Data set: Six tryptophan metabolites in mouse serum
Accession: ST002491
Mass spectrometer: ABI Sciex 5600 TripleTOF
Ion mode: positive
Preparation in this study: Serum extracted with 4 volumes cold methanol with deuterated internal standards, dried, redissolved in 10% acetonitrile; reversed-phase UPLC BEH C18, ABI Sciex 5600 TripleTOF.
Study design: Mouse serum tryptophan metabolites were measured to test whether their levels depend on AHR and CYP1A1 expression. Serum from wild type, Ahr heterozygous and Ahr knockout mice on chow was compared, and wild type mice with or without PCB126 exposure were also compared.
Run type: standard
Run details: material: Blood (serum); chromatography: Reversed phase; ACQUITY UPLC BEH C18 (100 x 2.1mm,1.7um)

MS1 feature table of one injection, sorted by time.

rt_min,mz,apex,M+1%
13.56,361.168,2.8e3,-
13.56,771.608,2.7e3,-
13.56,817.559,1.8e3,-
13.56,889.535,1.5e3,-
13.56,339.183,1.3e3,-
13.60,766.540,3.9e3,-
13.60,785.101,3.4e3,-
13.60,794.596,2.8e3,-
13.60,720.589,2.5e3,52
13.60,851.575,2.2e3,-
13.60,822.094,1.9e3,-
13.60,861.613,1.5e3,-
13.60,829.568,1.4e3,-
13.60,826.046,1.4e3,-
13.64,768.554,6.2e3,-
13.64,744.554,5.0e3,-
13.64,507.363,3.3e3,-
13.64,756.554,1.3e3,-
13.69,811.666,1.4e4,-
13.69,808.036,3.7e3,-
13.69,858.595,2.6e3,-
13.69,819.864,2.6e3,-
13.69,876.571,2.4e3,-
13.69,445.765,2.2e3,-
13.69,813.672,2.0e3,-
13.69,748.591,1.9e3,-
13.69,809.661,1.8e3,-
13.69,363.162,1.2e3,-
13.73,843.983,2.5e3,-
13.73,421.262,2.0e3,-
13.73,793.715,2.0e3,-
13.73,921.265,1.9e3,-
13.73,776.570,1.6e3,-
13.77,812.607,8.7e4,-
13.77,833.585,1.4e4,-
13.77,506.360,1.0e4,-
13.77,770.605,4.0e3,-
13.77,826.563,3.6e3,-
13.77,808.018,3.5e3,-
13.77,831.942,2.4e3,-
13.77,420.761,2.2e3,-
13.77,788.677,2.1e3,-
13.77,851.066,1.8e3,-
13.77,848.558,1.8e3,73
13.77,425.280,1.7e3,-
13.77,363.167,1.5e3,-
13.81,796.586,3.3e3,-
13.81,816.059,3.3e3,-
13.81,815.057,3.2e3,-
13.81,793.585,2.9e3,-
13.81,806.073,2.6e3,-
13.81,791.609,2.2e3,-
13.81,838.054,2.0e3,-
13.81,862.627,1.6e3,-
13.81,823.608,1.6e3,-
13.86,759.572,6.8e3,-
13.86,797.587,4.1e3,-
13.86,433.764,3.1e3,75
13.86,839.062,2.8e3,118
13.86,861.631,1.6e3,-
13.90,822.588,3.6e3,-
13.90,842.972,3.0e3,-
13.90,821.614,2.9e3,-
13.90,825.561,1.9e3,-
13.90,842.406,1.8e3,-
13.90,876.595,1.6e3,-
13.90,83.996,1.5e3,-
13.90,868.699,1.5e3,-
13.90,441.213,1.3e3,-
13.94,786.600,1.3e6,-
13.94,813.611,2.0e4,-
13.94,838.620,3.4e3,-
13.94,920.208,3.3e3,-
13.94,821.085,3.3e3,-
13.94,422.763,3.2e3,44
13.94,831.579,2.5e3,-
13.94,750.547,2.5e3,-
13.94,424.777,2.4e3,-
13.94,782.091,2.4e3,-
13.94,413.277,2.4e3,-
13.94,818.079,2.2e3,-
13.94,840.581,1.9e3,-
13.94,795.556,1.5e3,-
13.99,827.062,4.5e3,97
13.99,769.559,4.2e3,36
13.99,423.262,3.6e3,39
13.99,478.329,3.1e3,47
13.99,888.521,3.1e3,-
13.99,504.345,3.1e3,34
13.99,814.055,2.8e3,-
13.99,802.055,2.2e3,-
13.99,807.050,2.1e3,-
13.99,805.572,1.7e3,-
13.99,184.074,1.6e3,-
13.99,834.680,1.4e3,-
14.03,807.571,8.4e3,-
14.03,784.090,5.6e3,-
14.03,421.763,5.4e3,-
14.03,525.371,2.1e3,-
14.03,877.592,2.0e3,-
14.03,798.087,1.7e3,-
14.03,726.541,1.5e3,-
14.03,844.576,1.4e3,-
14.03,756.541,1.2e3,-
14.07,821.587,3.8e3,-
14.07,404.790,1.4e3,-
14.12,787.669,6.2e3,-
14.12,808.019,3.6e3,-
14.12,816.563,2.6e3,-
14.12,833.092,1.8e3,-
14.12,796.750,1.6e3,-
14.12,831.557,1.5e3,-
14.12,432.263,1.2e3,-
14.16,746.569,6.9e3,69
14.16,785.109,5.2e3,-
14.16,850.560,4.5e3,-
14.16,769.589,2.6e3,-
14.16,826.049,2.1e3,-
14.20,820.599,6.4e3,-
14.20,784.074,2.7e3,-
14.20,815.576,2.6e3,-
14.20,874.577,2.2e3,-
14.20,421.259,1.9e3,-
14.20,813.043,1.4e3,-
14.20,806.071,1.3e3,-
14.25,817.575,3.1e3,-
14.25,792.579,2.9e3,-
14.25,766.548,2.3e3,71
14.25,794.613,2.2e3,-
14.25,851.068,2.0e3,-
14.25,843.454,1.9e3,-
14.25,496.340,1.8e3,-
14.25,816.826,1.8e3,-
14.25,798.101,1.5e3,-
14.29,745.556,2.2e3,-
14.29,793.595,1.7e3,-
14.29,813.562,1.3e3,-
14.29,796.078,1.3e3,-
14.33,799.601,3.2e3,-
14.33,833.651,2.6e3,-
14.33,808.077,2.4e3,-
14.33,800.591,1.7e3,-
14.33,745.595,1.6e3,-
14.33,608.397,1.3e3,-
14.33,577.517,1.2e3,-
14.38,399.251,2.1e4,-
14.38,421.232,1.5e4,-
14.38,838.615,3.4e3,-
14.38,809.654,2.7e3,-
14.38,789.468,2.3e3,-
14.38,808.053,2.1e3,-
14.38,840.569,1.7e3,-
14.38,752.554,1.5e3,-
14.38,319.159,1.4e3,-
14.38,792.551,1.4e3,-
14.42,798.084,3.0e3,-
14.42,920.217,2.5e3,-
14.42,776.584,2.5e3,-
14.42,678.435,2.1e3,-
14.42,820.074,1.7e3,-
14.46,857.584,7.9e3,32
14.46,800.573,2.6e3,-
14.46,827.569,2.5e3,-
14.46,802.057,2.4e3,-
14.46,622.409,1.7e3,-
14.46,766.585,1.5e3,-
14.46,384.322,1.4e3,-
14.46,126.959,1.3e3,-
14.51,794.733,6.8e3,-
14.51,818.853,5.3e3,-
14.51,792.706,3.2e3,-
14.51,838.554,2.4e3,-
14.51,724.527,2.0e3,-
14.51,868.707,1.9e3,-
14.51,446.766,1.6e3,-
14.55,825.568,3.0e3,-
14.55,744.552,2.3e3,-
14.55,794.562,2.0e3,-
14.55,921.266,1.6e3,-
14.55,435.260,1.5e3,-
14.59,821.591,6.8e3,29
14.59,797.594,5.0e3,-
14.59,815.060,4.0e3,99
14.59,469.185,3.0e3,-
14.59,425.276,1.7e3,-
14.63,790.610,5.8e3,-
14.63,814.056,3.7e3,-
14.63,780.552,2.8e3,-
14.63,801.562,2.6e3,-
14.63,792.566,2.4e3,-
14.63,809.006,1.8e3,-
14.63,860.616,1.8e3,-
14.63,802.596,1.6e3,-
14.63,813.671,1.5e3,-
14.63,816.834,1.3e3,-
14.63,802.553,1.3e3,-
14.68,834.600,1.8e5,60
14.68,784.585,1.7e5,-
14.68,758.569,1.1e4,-
14.68,858.592,4.7e3,-
14.68,826.555,4.4e3,-
14.68,750.541,4.2e3,-
14.68,420.761,3.2e3,-
14.68,876.587,3.1e3,-
14.68,831.572,2.7e3,-
14.68,840.567,2.6e3,-
14.68,824.560,2.2e3,-
14.68,796.752,2.0e3,128
14.68,838.051,1.7e3,-
14.68,846.621,1.5e3,-
14.72,819.591,4.9e3,-
14.72,785.100,4.0e3,-
14.72,809.087,3.2e3,-
14.72,337.167,3.1e3,-
14.72,849.558,3.0e3,-
14.72,794.598,2.8e3,-
14.72,871.875,2.1e3,-
14.72,892.874,1.9e3,-
14.72,796.629,1.8e3,-
14.72,831.950,1.7e3,-
14.72,795.567,1.6e3,-
14.72,399.774,1.4e3,-
14.76,748.581,3.2e3,-
14.76,339.168,2.6e3,-
14.76,745.554,2.2e3,-
14.76,819.866,2.1e3,-
14.76,800.549,2.1e3,-
14.76,774.541,1.8e3,-
14.81,284.295,2.6e3,-
14.81,792.709,2.4e3,-
14.81,764.599,2.1e3,-
14.81,421.258,2.1e3,-
14.81,420.264,2.0e3,-
14.81,446.269,2.0e3,-
14.81,833.083,1.9e3,-
14.81,434.760,1.8e3,-
14.81,423.761,1.5e3,-
14.81,871.887,1.4e3,-
14.81,862.621,1.4e3,-
14.85,837.614,1.3e4,-
14.85,784.102,5.0e3,-
14.85,809.650,4.9e3,-
14.85,507.365,3.3e3,-
14.85,339.178,2.2e3,-
14.85,759.631,2.2e3,-
14.85,822.089,2.0e3,123
14.85,797.657,1.8e3,-
14.85,445.767,1.3e3,-
14.85,411.769,1.3e3,-
14.85,228.195,1.2e3,-
14.89,788.606,2.6e5,8
14.89,806.567,1.2e4,-
14.89,867.648,3.3e3,-
14.89,800.592,2.6e3,-
14.89,434.261,1.9e3,-
14.89,802.583,1.6e3,-
14.89,805.568,1.5e3,-
14.94,785.588,8.8e4,-
14.94,820.589,3.4e3,-
14.94,758.164,2.7e3,-
14.94,821.622,2.5e3,-
14.94,809.076,2.4e3,-
14.94,791.621,1.7e3,-
14.98,814.558,5.3e3,-
14.98,825.560,3.4e3,68
14.98,896.053,3.4e3,-
14.98,792.589,2.6e3,60
14.98,802.561,1.8e3,-
14.98,423.258,1.5e3,-
14.98,425.281,1.3e3,-
15.02,856.581,1.1e4,-
15.02,808.032,5.0e3,22
15.02,784.088,4.7e3,-
15.02,839.559,4.0e3,43
15.02,876.574,2.3e3,50
15.02,848.569,2.0e3,-
15.02,828.568,1.9e3,-
15.07,787.603,1.4e6,-
15.07,798.595,6.5e3,-
15.07,434.267,2.0e3,-
15.07,742.537,2.0e3,-
15.07,843.459,1.9e3,-
15.11,838.619,4.8e3,-
15.11,422.264,4.3e3,-
15.11,858.591,3.8e3,-
15.11,748.613,2.5e3,-
15.11,834.088,2.0e3,-
15.11,822.099,1.9e3,-
15.11,508.367,1.2e3,-
15.15,836.609,3.9e4,-
15.15,869.767,8.2e3,-
15.15,870.821,6.0e3,-
15.15,769.553,3.3e3,-
15.15,838.562,2.6e3,-
15.15,759.640,2.1e3,-
15.15,821.091,2.1e3,-
15.15,802.598,1.9e3,-
15.15,794.571,1.5e3,-
15.15,804.560,1.5e3,-
15.15,816.072,1.3e3,127
15.20,876.593,3.3e3,-
15.20,810.096,2.1e3,-
15.20,423.769,1.6e3,-
15.20,361.168,1.5e3,-
15.24,413.281,2.1e3,-
15.28,867.653,2.9e3,-
15.28,337.166,2.7e3,-
15.28,888.520,1.9e3,-
15.28,339.159,1.8e3,-
15.28,793.711,1.8e3,-
15.28,749.574,1.8e3,-
15.28,906.566,1.5e3,-
15.28,841.571,1.2e3,-
15.28,399.770,1.2e3,-
15.33,746.608,4.0e3,-
15.33,507.363,3.4e3,-
15.33,774.596,3.2e3,-
15.33,819.599,3.1e3,-
15.33,433.764,2.9e3,-
15.33,720.598,2.4e3,-
15.33,795.578,2.1e3,-
15.33,822.610,2.1e3,-
15.33,421.261,2.0e3,-
15.33,828.559,1.9e3,-
15.33,786.088,1.8e3,-
15.37,766.567,4.2e3,-
15.37,800.580,3.5e3,-
15.37,850.578,3.3e3,-
15.37,815.566,3.1e3,-
15.37,478.328,2.9e3,-
15.37,756.552,2.5e3,-
15.37,632.284,1.5e3,-
15.37,805.580,1.3e3,-
15.37,771.603,1.3e3,-
15.41,746.598,6.3e3,49
15.41,786.701,3.5e3,-
15.41,784.115,3.0e3,-
15.41,840.058,2.0e3,-
15.41,319.164,1.5e3,-
15.41,816.824,1.5e3,-
15.41,839.582,1.5e3,-
15.45,827.562,2.9e3,94
15.45,892.874,2.8e3,-
15.45,433.263,1.6e3,-
15.45,908.509,1.5e3,-
15.50,795.743,5.7e3,-
15.50,798.089,5.3e3,-
15.50,785.652,4.3e3,-
15.50,801.550,3.0e3,-
15.50,816.565,2.9e3,-
15.50,760.659,1.8e3,-
15.54,830.566,5.5e3,65
15.54,820.621,4.4e3,-
15.54,742.576,3.3e3,-
15.54,759.625,2.4e3,-
15.54,627.534,1.6e3,-
15.54,794.561,1.5e3,-
15.54,766.538,1.5e3,-
15.58,796.612,5.0e3,29
15.58,768.553,4.2e3,57
15.58,818.860,3.6e3,-
15.58,751.546,2.6e3,75
15.58,921.263,2.3e3,-
15.58,397.182,1.8e3,-
15.63,770.603,4.6e3,-
15.63,825.560,2.5e3,-
15.63,843.986,1.9e3,-
15.63,791.608,1.4e3,-
15.63,806.075,1.4e3,-
15.63,387.165,1.3e3,-
15.67,726.540,2.0e3,-
15.67,748.612,1.7e3,-
15.67,850.558,1.5e3,-
15.67,838.062,1.5e3,-
15.67,859.582,1.4e3,-
15.71,810.673,2.8e3,-
15.71,432.757,2.1e3,-
15.71,802.579,2.1e3,-
15.71,747.564,1.8e3,-
15.71,720.584,1.7e3,-
15.71,341.265,1.6e3,-
15.71,787.684,1.3e3,-
15.76,784.097,5.7e3,-
15.76,429.316,5.1e3,-
15.76,813.668,3.7e3,-
15.76,473.345,2.8e3,-
15.76,786.693,2.4e3,-
15.76,864.521,1.9e3,-
15.76,434.762,1.8e3,77
15.76,817.058,1.7e3,95
15.80,815.569,3.5e3,-
15.80,792.589,2.6e3,-
15.80,867.650,2.5e3,-
15.80,764.598,2.5e3,-
15.80,792.699,2.2e3,-
15.80,805.570,2.1e3,-
15.80,819.869,2.0e3,-
15.80,851.588,1.9e3,-
15.80,793.549,1.8e3,-
15.80,341.174,1.4e3,-
